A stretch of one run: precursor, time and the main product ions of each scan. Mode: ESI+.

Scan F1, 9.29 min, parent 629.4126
[90.9803]=2710 [197.9749]=3594 [226.9533]=10000 [252.9677]=2610 [312.2453]=2808 [317.1740]=5616 [318.1746]=3201 [530.3687]=5123 [559.4312]=4137 [586.4327]=3251 [586.4800]=2955 [626.5148]=4334 [627.4215]=3151 [627.4639]=3841

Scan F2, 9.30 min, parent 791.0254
[226.9490]=1647 [265.9620]=531 [430.9037]=931 [469.9328]=538 [533.8721]=538 [728.0220]=554 [756.5259]=10000 [757.0265]=9141 [757.5253]=3745 [758.0286]=2200 [758.5443]=523 [787.5695]=792 [788.5873]=554 [789.5206]=608

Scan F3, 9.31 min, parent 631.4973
[158.9673]=3867 [226.9510]=5664 [294.9448]=1527 [306.1232]=2045 [317.1736]=10000 [347.2211]=1699 [375.2483]=1823 [418.2477]=1650 [474.3216]=1871 [475.2932]=1453 [530.3745]=2686 [586.4357]=1404 [629.0887]=4902 [629.4702]=5146

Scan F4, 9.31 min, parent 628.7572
[226.9438]=967 [308.2281]=985 [317.1724]=10000 [318.1814]=1729 [355.0408]=1041 [523.3710]=1078 [530.3807]=2695 [558.4815]=948 [586.4311]=1301 [587.4315]=1487 [610.1431]=1003 [626.5003]=2490 [626.9080]=1357 [628.7568]=4163

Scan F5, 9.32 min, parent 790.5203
[158.9638]=409 [226.9550]=928 [265.9661]=336 [499.8953]=466 [756.3475]=365 [756.5286]=8467 [757.0319]=10000 [757.3160]=393 [757.5312]=3821 [758.0322]=1370 [758.5240]=365 [787.5127]=511 [788.0881]=397 [788.5764]=750

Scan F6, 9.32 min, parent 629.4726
[157.1240]=1079 [158.9644]=2075 [244.7250]=1245 [255.1580]=2034 [316.2180]=1245 [317.1744]=10000 [317.2265]=1162 [318.1723]=3506 [321.3265]=1660 [418.2459]=1141 [586.4492]=1411 [605.4036]=1204 [627.4715]=1121 [629.4703]=2013

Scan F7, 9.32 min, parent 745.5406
[115.1124]=4819 [158.9653]=3018 [173.1503]=7212 [214.1601]=2852 [226.9482]=3279 [265.9710]=3311 [272.1997]=3247 [289.2355]=3115 [709.3759]=10000 [742.0105]=4624 [742.5012]=5278 [743.0043]=3081 [743.5533]=6162 [745.5450]=2788

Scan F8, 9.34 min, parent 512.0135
[107.9668]=951 [129.9834]=1059 [226.9598]=493 [237.9789]=578 [242.9214]=578 [243.9371]=710 [267.1496]=529 [304.9527]=493 [407.4473]=518 [443.2483]=565 [509.0471]=481 [509.4176]=505 [510.3835]=662 [512.0176]=10000

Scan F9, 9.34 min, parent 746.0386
[173.1507]=10000 [214.1534]=2325 [226.9539]=2930 [227.9529]=2357 [231.1904]=4521 [232.2093]=3025 [243.1723]=2803 [265.9572]=3567 [337.1063]=3599 [709.3759]=7803 [710.4977]=2676 [713.7164]=2197 [742.0113]=2866 [743.5432]=5063

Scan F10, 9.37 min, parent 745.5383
[173.1534]=10000 [200.9487]=3081 [214.1555]=3650 [226.9528]=4258 [265.9625]=6655 [289.2404]=4146 [319.2195]=3003 [404.9215]=2852 [503.3554]=3118 [709.3828]=5439 [742.5273]=2966 [743.0174]=3955 [743.5452]=5933 [744.0001]=3193

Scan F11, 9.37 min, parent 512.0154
[158.9610]=549 [226.8360]=537 [226.9517]=1360 [237.0191]=617 [243.0199]=492 [243.9476]=492 [265.9704]=515 [285.0676]=549 [291.2206]=629 [427.3216]=583 [455.2455]=503 [473.4593]=766 [488.8158]=526 [512.0170]=10000

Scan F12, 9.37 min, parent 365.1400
[89.8703]=690 [90.9764]=750 [129.9853]=900 [158.9641]=2534 [184.8936]=615 [226.9503]=1274 [226.9827]=690 [228.9823]=615 [238.1685]=870 [243.1055]=884 [362.2556]=630 [363.1986]=690 [363.2467]=1649 [365.1362]=10000

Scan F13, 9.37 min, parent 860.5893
[158.9666]=1200 [226.9509]=2737 [233.0683]=1327 [265.9637]=2822 [401.9364]=1305 [658.0623]=1305 [718.9913]=1558 [719.5217]=1327 [756.5339]=2084 [757.0300]=1284 [757.0903]=1348 [792.5959]=10000 [793.5947]=3538 [858.0726]=1432

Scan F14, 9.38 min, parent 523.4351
[160.9805]=804 [185.8912]=1072 [189.1806]=911 [215.0647]=858 [221.0811]=1421 [226.9557]=938 [236.9946]=1180 [265.1312]=1019 [316.1503]=1072 [364.1807]=1126 [443.5109]=1019 [517.1167]=804 [521.1080]=1046 [523.4274]=10000

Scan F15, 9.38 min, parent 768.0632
[226.9513]=10000 [262.2531]=3540 [263.2502]=2042 [265.9647]=2944 [294.9362]=2732 [362.9247]=5347 [430.9139]=4441 [498.8909]=3420 [566.8777]=2351 [572.5345]=1733 [745.5032]=2280 [752.6014]=2517 [753.5869]=1663 [766.4900]=2257

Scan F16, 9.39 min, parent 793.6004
[158.9608]=330 [226.9544]=334 [411.8210]=273 [746.8454]=293 [756.5286]=8833 [756.8976]=387 [757.0289]=10000 [757.5281]=3745 [758.0334]=2072 [758.5396]=753 [759.0261]=358 [790.5562]=354 [791.5505]=342 [793.5979]=2026

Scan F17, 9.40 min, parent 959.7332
[158.9615]=486 [215.9785]=486 [226.9499]=1816 [253.1101]=494 [265.9629]=657 [430.9227]=673 [469.9208]=836 [739.1112]=477 [793.5920]=597 [923.6210]=477 [956.6903]=699 [957.6522]=605 [957.7460]=529 [959.7349]=10000

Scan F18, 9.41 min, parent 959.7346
[129.9916]=379 [147.1169]=284 [158.9606]=623 [226.9538]=781 [265.9632]=487 [330.9066]=275 [362.9341]=501 [430.9162]=338 [485.2797]=334 [605.8941]=600 [634.8738]=275 [756.5198]=392 [757.5259]=280 [959.7371]=10000

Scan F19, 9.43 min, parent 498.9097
[129.9832]=1196 [143.9148]=1168 [158.9642]=10000 [173.0278]=1250 [180.9661]=1467 [184.8952]=1359 [197.9723]=1277 [226.9519]=6904 [227.9519]=2228 [229.0217]=1467 [265.9547]=1141 [267.1526]=1603 [280.9770]=1494 [343.1753]=1359

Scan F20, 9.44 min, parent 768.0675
[158.9626]=4639 [226.9526]=10000 [265.9616]=1335 [294.9461]=2444 [362.9271]=10000 [422.8824]=1357 [430.9117]=4707 [498.8937]=3303 [498.9326]=1357 [499.9060]=1381 [566.8869]=2578 [764.5358]=1493 [765.5829]=2421 [766.5393]=1720

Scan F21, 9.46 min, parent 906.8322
[226.9518]=10000 [265.9655]=1399 [362.9277]=4106 [430.9144]=7456 [498.8950]=4221 [499.9055]=1399 [537.9132]=1881 [566.8884]=2133 [634.8745]=2866 [637.4178]=1445 [770.8546]=1858 [902.6794]=1949 [904.1099]=1582 [904.6723]=1560

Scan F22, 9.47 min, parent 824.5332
[158.9716]=1670 [226.9490]=2422 [265.9649]=2651 [294.9389]=1420 [362.9277]=3340 [634.8619]=1461 [756.5281]=6953 [756.8125]=1378 [757.0320]=10000 [757.5343]=3652 [758.0342]=1545 [821.5924]=1670 [822.0590]=1879 [822.5481]=1503

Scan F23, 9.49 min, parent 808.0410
[158.9625]=4167 [226.9526]=10000 [265.9616]=4758 [266.9637]=2554 [362.9276]=3765 [401.9413]=2661 [430.9159]=3682 [469.9297]=2634 [498.9041]=2473 [537.9028]=2957 [756.5463]=2769 [805.5436]=2795 [805.6010]=2500 [808.0479]=6211

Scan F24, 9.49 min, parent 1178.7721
[158.9643]=4106 [226.9513]=10000 [249.9752]=1448 [265.9576]=2421 [294.9381]=2106 [362.9311]=2683 [401.9214]=1737 [430.9166]=4026 [498.9064]=2659 [566.8716]=3289 [634.8691]=1473 [706.7356]=1473 [770.8621]=1710 [907.8376]=1473

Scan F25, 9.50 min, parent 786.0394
[129.9898]=544 [158.9682]=825 [226.9518]=1783 [265.9590]=812 [362.9273]=921 [731.4329]=537 [756.5266]=10000 [757.0289]=4744 [757.5250]=3247 [758.0381]=594 [763.7910]=473 [763.8823]=486 [784.5287]=953 [786.0314]=1515

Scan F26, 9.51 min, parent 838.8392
[98.0482]=672 [109.8734]=851 [158.9632]=4502 [226.9508]=10000 [294.9357]=941 [362.9253]=3315 [430.9155]=2991 [757.0066]=1243 [757.0424]=829 [757.5483]=941 [792.4586]=784 [807.5136]=728 [835.0621]=784 [835.5746]=1511

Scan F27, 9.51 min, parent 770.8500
[158.9632]=4233 [226.9509]=10000 [250.2482]=908 [262.2486]=1536 [263.2545]=748 [265.9599]=814 [294.9383]=1589 [301.2264]=828 [362.9238]=2390 [430.9173]=1295 [572.5553]=1028 [740.9319]=814 [749.0239]=788 [768.5474]=1121

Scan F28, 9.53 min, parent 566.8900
[89.9044]=869 [90.9759]=1537 [142.9718]=847 [158.9647]=6323 [159.0140]=1025 [162.9471]=913 [226.9509]=10000 [227.9633]=869 [228.0569]=1002 [294.9453]=1559 [295.9535]=1091 [299.2878]=980 [310.3073]=891 [564.3240]=891

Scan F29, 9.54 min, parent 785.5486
[158.9653]=1294 [226.9557]=5425 [243.9415]=1365 [265.9621]=1170 [362.9303]=2163 [379.9154]=1082 [430.9129]=2252 [498.8990]=1560 [716.4771]=1152 [756.5281]=10000 [757.0302]=4592 [757.4994]=1578 [783.6066]=1329 [785.5471]=8369

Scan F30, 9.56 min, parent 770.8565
[45.9145]=544 [158.9656]=4233 [159.9755]=1068 [195.0130]=534 [216.9185]=699 [226.9536]=10000 [262.2625]=952 [290.0764]=612 [294.9416]=1213 [321.1817]=573 [362.9270]=2544 [362.9883]=583 [566.8964]=641 [768.5944]=573

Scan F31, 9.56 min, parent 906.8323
[129.9905]=493 [158.9642]=1602 [226.9535]=10000 [227.9548]=561 [265.9570]=712 [286.9930]=698 [362.9274]=2074 [420.8786]=513 [430.9173]=1376 [498.8951]=582 [567.9122]=445 [634.8688]=520 [830.5552]=424 [903.6592]=472

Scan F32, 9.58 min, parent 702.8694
[59.0707]=460 [90.9807]=833 [105.9498]=625 [128.9091]=469 [158.9646]=2595 [212.1250]=495 [226.9522]=10000 [227.9538]=582 [294.9450]=555 [343.1989]=477 [344.2310]=477 [362.9253]=1841 [430.9222]=495 [459.8332]=477

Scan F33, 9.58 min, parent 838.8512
[126.1383]=461 [158.9649]=3799 [226.9528]=10000 [227.9545]=771 [265.9710]=541 [294.9438]=966 [362.9266]=3230 [363.9254]=447 [366.9010]=512 [430.9195]=2732 [566.8995]=606 [808.0969]=469 [813.1751]=490 [835.0748]=569

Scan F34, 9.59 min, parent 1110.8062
[226.9530]=10000 [362.9293]=6855 [430.9124]=7515 [498.9017]=3030 [566.8798]=4543 [566.8856]=2686 [634.8806]=3486 [702.8674]=4685 [703.8729]=2485 [838.8416]=4629 [906.8358]=2485 [974.8207]=3171 [1077.3009]=2485 [1110.7946]=3286

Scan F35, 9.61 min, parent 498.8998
[87.0890]=849 [90.9801]=811 [154.1542]=792 [158.9632]=6885 [159.9677]=1000 [161.8873]=1094 [184.9136]=792 [226.7817]=792 [226.9502]=10000 [227.9529]=2661 [299.9063]=849 [362.9366]=849 [371.1420]=849 [386.0132]=830

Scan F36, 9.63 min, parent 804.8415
[158.9640]=3738 [226.9514]=10000 [228.9520]=836 [294.9349]=1033 [362.9232]=5073 [430.9110]=6729 [431.9216]=775 [498.8950]=1663 [566.8766]=1920 [634.8837]=1395 [636.8908]=818 [702.8626]=1731 [703.8707]=784 [770.8527]=1792

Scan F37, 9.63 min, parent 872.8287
[158.9633]=2152 [226.9503]=10000 [227.9554]=888 [362.9246]=4561 [363.9258]=1136 [365.1330]=656 [428.9985]=576 [430.9112]=4111 [498.8973]=2168 [566.8947]=1984 [634.8651]=2168 [702.8605]=2096 [770.8376]=696 [838.8193]=824

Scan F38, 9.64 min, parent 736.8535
[158.9631]=3040 [226.9503]=10000 [227.9538]=575 [265.9650]=570 [294.9352]=1265 [362.9231]=2810 [363.9319]=395 [430.9108]=2920 [431.9213]=455 [498.8974]=1125 [566.8818]=1285 [567.8955]=420 [634.8724]=1470 [702.8532]=820

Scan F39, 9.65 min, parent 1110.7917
[158.9616]=1368 [226.9523]=10000 [286.9902]=864 [294.9376]=1300 [362.9240]=3682 [430.9160]=3833 [431.9154]=674 [498.8966]=1321 [566.8881]=1614 [567.8842]=511 [634.8730]=810 [702.8563]=1164 [770.8307]=647 [974.8102]=538

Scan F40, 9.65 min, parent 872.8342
[158.9646]=1951 [226.9511]=10000 [227.9561]=1061 [362.9255]=7520 [362.9793]=999 [363.9332]=1014 [430.9140]=4072 [431.9004]=1217 [498.8949]=1186 [566.8887]=1388 [605.9062]=1154 [634.8870]=1935 [702.8600]=2964 [770.8480]=1436

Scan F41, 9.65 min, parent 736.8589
[90.9733]=911 [158.9623]=5669 [159.9697]=858 [226.9515]=10000 [227.9509]=1072 [294.9792]=925 [362.9246]=2480 [363.9209]=938 [430.9130]=1622 [566.8903]=1434 [634.8848]=831 [706.1180]=872 [718.2111]=751 [720.2268]=737

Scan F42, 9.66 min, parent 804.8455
[148.0468]=795 [158.9619]=1658 [226.9514]=10000 [227.9503]=1165 [278.1642]=781 [362.9248]=3179 [430.9174]=3494 [498.9035]=1768 [566.8845]=1479 [702.8607]=1082 [770.5328]=891 [770.8442]=1343 [802.5858]=1055 [803.1266]=876

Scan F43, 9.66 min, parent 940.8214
[158.9623]=2010 [226.9498]=10000 [362.9262]=3135 [429.0173]=1449 [430.9153]=4529 [498.8977]=1830 [566.8763]=1359 [566.8956]=1087 [566.9060]=1486 [605.8896]=1305 [634.8715]=1938 [702.8686]=1250 [770.8394]=1160 [838.8622]=1576

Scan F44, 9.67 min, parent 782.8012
[129.9854]=1708 [184.0848]=1602 [226.9530]=10000 [262.8827]=2776 [264.8984]=2456 [285.2593]=1672 [306.8912]=3879 [392.1483]=1637 [447.9191]=1743 [548.7922]=1708 [611.1066]=1815 [640.4067]=1851 [675.4116]=1886 [689.0812]=1637

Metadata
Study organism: Homo sapiens
Mass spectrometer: maXis
Preparation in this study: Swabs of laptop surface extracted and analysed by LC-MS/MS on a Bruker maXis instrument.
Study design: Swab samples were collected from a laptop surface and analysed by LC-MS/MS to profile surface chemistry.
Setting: laptop surface
Material: laptop surface swab
Title: laptop v3
